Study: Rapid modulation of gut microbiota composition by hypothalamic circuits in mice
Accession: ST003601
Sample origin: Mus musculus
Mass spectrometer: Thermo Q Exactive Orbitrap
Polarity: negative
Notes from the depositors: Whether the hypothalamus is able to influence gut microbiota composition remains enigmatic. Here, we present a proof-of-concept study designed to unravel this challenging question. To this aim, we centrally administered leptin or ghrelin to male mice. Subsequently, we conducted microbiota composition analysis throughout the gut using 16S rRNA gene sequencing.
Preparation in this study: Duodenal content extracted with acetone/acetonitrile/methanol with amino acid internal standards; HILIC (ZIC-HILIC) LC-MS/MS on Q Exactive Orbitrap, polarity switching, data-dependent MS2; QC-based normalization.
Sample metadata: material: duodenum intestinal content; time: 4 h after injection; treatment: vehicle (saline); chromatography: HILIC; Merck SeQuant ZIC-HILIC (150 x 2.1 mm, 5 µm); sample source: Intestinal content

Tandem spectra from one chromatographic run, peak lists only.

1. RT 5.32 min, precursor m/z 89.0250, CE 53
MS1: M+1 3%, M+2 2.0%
71.0141 (2)
73.0271 (2)
73.9901 (2)
89.0251 (100)

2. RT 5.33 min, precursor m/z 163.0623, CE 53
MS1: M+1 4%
71.0141 (100)
91.9923 (37)
97.0134 (39)
107.0229 (47)
119.9204 (38)

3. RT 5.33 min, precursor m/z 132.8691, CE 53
68.9958 (100)
75.9343 (8)
105.0394 (8)
122.0453 (9)
128.1649 (9)
132.8691 (44)

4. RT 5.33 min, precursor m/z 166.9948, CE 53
68.9959 (100)
76.0178 (26)
91.9896 (79)
105.8872 (30)
110.0640 (33)

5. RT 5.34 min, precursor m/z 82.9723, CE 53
54.6186 (100)
58.7466 (98)
60.2822 (85)

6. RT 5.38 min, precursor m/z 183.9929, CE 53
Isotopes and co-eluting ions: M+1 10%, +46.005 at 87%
52.8983 (4)
68.9958 (100)
69.9992 (42)
91.9905 (7)
112.9872 (9)
113.9905 (18)
120.0551 (5)
146.1434 (6)

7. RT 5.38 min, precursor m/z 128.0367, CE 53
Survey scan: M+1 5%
54.2386 (19)
67.1573 (23)
91.9926 (23)
124.9598 (23)
128.0369 (100)

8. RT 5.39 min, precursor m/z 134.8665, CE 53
65.0147 (36)
91.9922 (32)
92.0263 (58)
134.8665 (100)

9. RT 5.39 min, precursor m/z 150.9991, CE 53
65.9985 (18)
69.8883 (10)
87.9284 (13)
91.9914 (16)
108.0218 (100)
125.9919 (14)
126.0937 (10)

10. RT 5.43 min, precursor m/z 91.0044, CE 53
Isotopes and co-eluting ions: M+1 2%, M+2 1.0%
53.7616 (72)
54.5721 (81)
55.0424 (74)
55.1717 (83)
56.5103 (86)
60.9448 (91)
71.5617 (84)
72.5734 (95)
79.7696 (100)
85.7735 (86)

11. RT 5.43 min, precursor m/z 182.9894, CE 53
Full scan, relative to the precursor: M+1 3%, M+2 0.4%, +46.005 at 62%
68.9958 (100)
112.9871 (25)

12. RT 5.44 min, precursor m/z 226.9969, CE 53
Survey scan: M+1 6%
62.0657 (46)
66.9679 (50)
79.0535 (53)
112.9056 (60)
112.9893 (100)
129.9464 (53)
172.9614 (57)

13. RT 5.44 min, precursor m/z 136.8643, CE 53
77.9777 (44)
91.9882 (60)
91.9932 (53)
98.0913 (45)
136.8645 (100)

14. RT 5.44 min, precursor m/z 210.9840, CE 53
52.0543 (78)
52.6061 (77)
58.6847 (78)
68.9958 (77)
87.5892 (92)
102.2774 (83)
119.2147 (90)
119.7802 (87)
131.2566 (97)
175.4879 (100)

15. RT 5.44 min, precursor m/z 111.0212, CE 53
91.9883 (96)
91.9931 (100)
105.7003 (76)

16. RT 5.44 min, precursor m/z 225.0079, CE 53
54.0352 (24)
72.1838 (26)
79.7644 (28)
80.9656 (100)
91.9921 (64)
109.7380 (30)

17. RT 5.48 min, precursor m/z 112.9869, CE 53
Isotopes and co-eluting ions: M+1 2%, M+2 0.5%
68.9958 (100)
112.9867 (4)

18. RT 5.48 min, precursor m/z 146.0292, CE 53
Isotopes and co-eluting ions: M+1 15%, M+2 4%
52.7845 (50)
53.4410 (52)
59.3333 (51)
63.9489 (69)
84.3019 (61)
86.6940 (77)
91.9897 (100)

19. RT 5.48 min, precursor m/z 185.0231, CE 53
68.9959 (100)
91.9903 (51)
114.9908 (31)
140.1614 (29)
177.9878 (27)

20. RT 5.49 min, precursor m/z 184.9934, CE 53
68.9959 (100)
93.2837 (30)
112.9623 (24)
114.9905 (35)
121.6389 (26)

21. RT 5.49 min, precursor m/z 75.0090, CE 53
53.3530 (30)
58.0785 (35)
65.8439 (33)
75.0092 (100)

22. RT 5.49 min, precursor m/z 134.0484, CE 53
81.9228 (43)
84.9412 (49)
91.9940 (50)
107.0379 (88)
134.0495 (100)

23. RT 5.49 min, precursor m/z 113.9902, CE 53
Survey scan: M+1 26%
51.8358 (59)
53.7998 (46)
56.6426 (59)
66.0868 (54)
69.9991 (73)
85.6186 (54)
86.7024 (64)
91.9913 (100)

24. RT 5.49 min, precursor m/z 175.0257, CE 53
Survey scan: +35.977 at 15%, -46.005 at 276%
53.0637 (74)
53.7011 (67)
54.8130 (75)
55.4537 (74)
58.4275 (79)
60.4933 (72)
61.3425 (76)
67.1484 (85)
70.0387 (84)
86.0552 (95)
121.6086 (100)
137.1867 (88)

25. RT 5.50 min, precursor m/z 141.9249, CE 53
71.1052 (66)
91.9920 (87)
99.9272 (100)
133.0951 (61)

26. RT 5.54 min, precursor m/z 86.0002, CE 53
57.9153 (9)
63.9971 (11)
64.0011 (8)
86.0003 (100)

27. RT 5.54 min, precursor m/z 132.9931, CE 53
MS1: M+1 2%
68.9958 (100)
86.0282 (7)
88.0603 (8)
101.9388 (8)
112.9874 (22)

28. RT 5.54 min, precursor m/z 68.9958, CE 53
53.2342 (100)

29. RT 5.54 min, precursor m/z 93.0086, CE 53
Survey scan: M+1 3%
64.0068 (43)
65.0145 (73)
65.9986 (33)
87.0945 (35)
93.0105 (100)

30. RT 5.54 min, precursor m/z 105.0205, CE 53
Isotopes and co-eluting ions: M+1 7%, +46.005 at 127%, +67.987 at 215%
59.0138 (25)
67.8908 (14)
72.9935 (54)
75.0091 (18)
105.0205 (100)

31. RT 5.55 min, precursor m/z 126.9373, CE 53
50.1870 (17)
51.0977 (16)
59.1326 (18)
63.1909 (18)
73.2745 (18)
76.7819 (18)
77.8406 (21)
82.9465 (100)
101.8090 (19)
108.9571 (23)

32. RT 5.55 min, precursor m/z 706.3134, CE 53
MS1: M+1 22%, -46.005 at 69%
79.9577 (100)
80.9657 (11)
91.9888 (35)
514.2830 (65)

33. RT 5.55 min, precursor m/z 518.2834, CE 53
52.0185 (9)
79.9578 (16)
81.9538 (43)
81.9629 (14)
83.9579 (13)
91.9931 (13)
149.8190 (13)
385.7620 (11)
425.0496 (14)
463.1946 (14)
464.8435 (12)
518.2868 (100)

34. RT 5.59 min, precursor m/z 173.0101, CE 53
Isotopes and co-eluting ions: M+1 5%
77.9743 (23)
80.0694 (22)
85.0303 (100)
130.1319 (24)

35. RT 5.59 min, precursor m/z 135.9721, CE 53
53.7653 (12)
61.1488 (13)
70.5493 (15)
78.9719 (15)
80.9657 (20)
86.7120 (12)
110.8100 (14)
135.9722 (100)

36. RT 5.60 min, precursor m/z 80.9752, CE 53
56.5287 (100)

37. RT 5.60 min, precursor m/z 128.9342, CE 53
59.9737 (33)
84.9437 (100)
120.7935 (37)

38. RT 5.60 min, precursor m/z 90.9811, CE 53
52.1865 (79)
71.7227 (94)
77.5828 (100)

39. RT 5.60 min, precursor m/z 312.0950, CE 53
87.0598 (74)
116.4127 (82)
122.5127 (82)
142.8233 (100)
180.3250 (86)

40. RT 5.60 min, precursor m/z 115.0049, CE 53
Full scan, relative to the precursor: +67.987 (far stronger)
53.6117 (47)
82.8117 (56)
91.9885 (88)
91.9935 (100)
101.0757 (65)
103.6193 (66)

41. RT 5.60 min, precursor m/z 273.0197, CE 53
58.9647 (73)
75.9921 (83)
79.9806 (99)
128.9974 (100)
178.7959 (92)
217.0990 (100)

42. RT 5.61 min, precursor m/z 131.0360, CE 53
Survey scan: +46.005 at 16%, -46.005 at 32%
50.1488 (87)
53.3983 (100)
53.5216 (78)
53.7048 (79)
59.5457 (85)
65.0825 (96)
82.8103 (98)

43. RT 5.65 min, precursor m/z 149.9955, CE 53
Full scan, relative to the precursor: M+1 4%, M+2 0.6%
54.0523 (22)
91.9894 (100)
106.0060 (49)
149.9964 (69)

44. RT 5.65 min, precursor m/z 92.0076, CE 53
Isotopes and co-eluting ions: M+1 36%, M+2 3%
87.4719 (100)

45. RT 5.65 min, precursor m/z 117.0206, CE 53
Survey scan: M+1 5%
57.0021 (8)
72.9855 (9)
73.0297 (100)
76.9717 (8)
117.0211 (29)

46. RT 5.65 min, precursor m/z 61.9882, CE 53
61.9883 (100)

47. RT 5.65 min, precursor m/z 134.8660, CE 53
65.0147 (28)
92.0262 (66)
134.8668 (100)

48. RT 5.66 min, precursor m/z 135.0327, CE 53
65.0148 (27)
89.0251 (30)
92.0267 (100)
128.9428 (26)
135.0334 (70)

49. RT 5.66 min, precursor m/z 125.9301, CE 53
50.0161 (72)
53.1092 (82)
59.2491 (91)
68.7032 (83)
82.3575 (85)
87.9873 (91)
97.3025 (100)
104.1647 (96)

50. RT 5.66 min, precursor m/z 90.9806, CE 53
53.9360 (100)
55.5554 (96)
56.3936 (82)
56.8463 (90)
63.3423 (85)
78.9365 (97)

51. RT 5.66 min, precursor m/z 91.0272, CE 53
60.5305 (100)
60.6896 (83)
65.2553 (72)
83.1826 (72)

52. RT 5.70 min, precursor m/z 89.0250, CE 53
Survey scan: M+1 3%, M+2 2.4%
72.3821 (3)
89.0251 (100)

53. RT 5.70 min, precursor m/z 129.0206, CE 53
51.0133 (45)
51.0302 (60)
84.9437 (100)
85.0303 (68)
91.0075 (54)
109.1441 (75)

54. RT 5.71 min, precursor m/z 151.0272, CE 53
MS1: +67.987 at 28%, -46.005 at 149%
51.4355 (31)
67.1884 (37)
70.2103 (35)
78.4081 (38)
80.2224 (39)
108.0217 (65)
141.9491 (55)
151.0278 (100)

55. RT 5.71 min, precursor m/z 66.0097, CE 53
56.6972 (3)
66.0098 (100)

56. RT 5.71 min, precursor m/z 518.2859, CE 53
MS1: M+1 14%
60.0471 (6)
79.9579 (21)
81.9537 (66)
82.9616 (13)
102.0552 (7)
108.9784 (10)
170.9169 (8)
212.8400 (9)
222.9125 (7)
284.0715 (8)
355.8896 (9)
428.8153 (8)
518.2902 (100)

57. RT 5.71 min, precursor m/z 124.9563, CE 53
57.2085 (19)
57.2641 (17)
63.6726 (17)
65.0602 (17)
96.9610 (100)

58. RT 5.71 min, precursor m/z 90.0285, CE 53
66.9498 (69)
90.0289 (100)

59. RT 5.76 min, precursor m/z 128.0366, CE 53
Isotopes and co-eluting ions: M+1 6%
56.7285 (14)
61.5517 (16)
61.8507 (19)
84.9117 (19)
91.9917 (35)
128.0367 (100)

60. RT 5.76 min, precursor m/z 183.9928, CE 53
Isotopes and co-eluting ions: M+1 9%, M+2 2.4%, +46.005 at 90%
68.9959 (100)
69.9994 (41)
91.9921 (11)
112.9871 (12)
113.9904 (19)
129.9013 (9)
158.8678 (10)
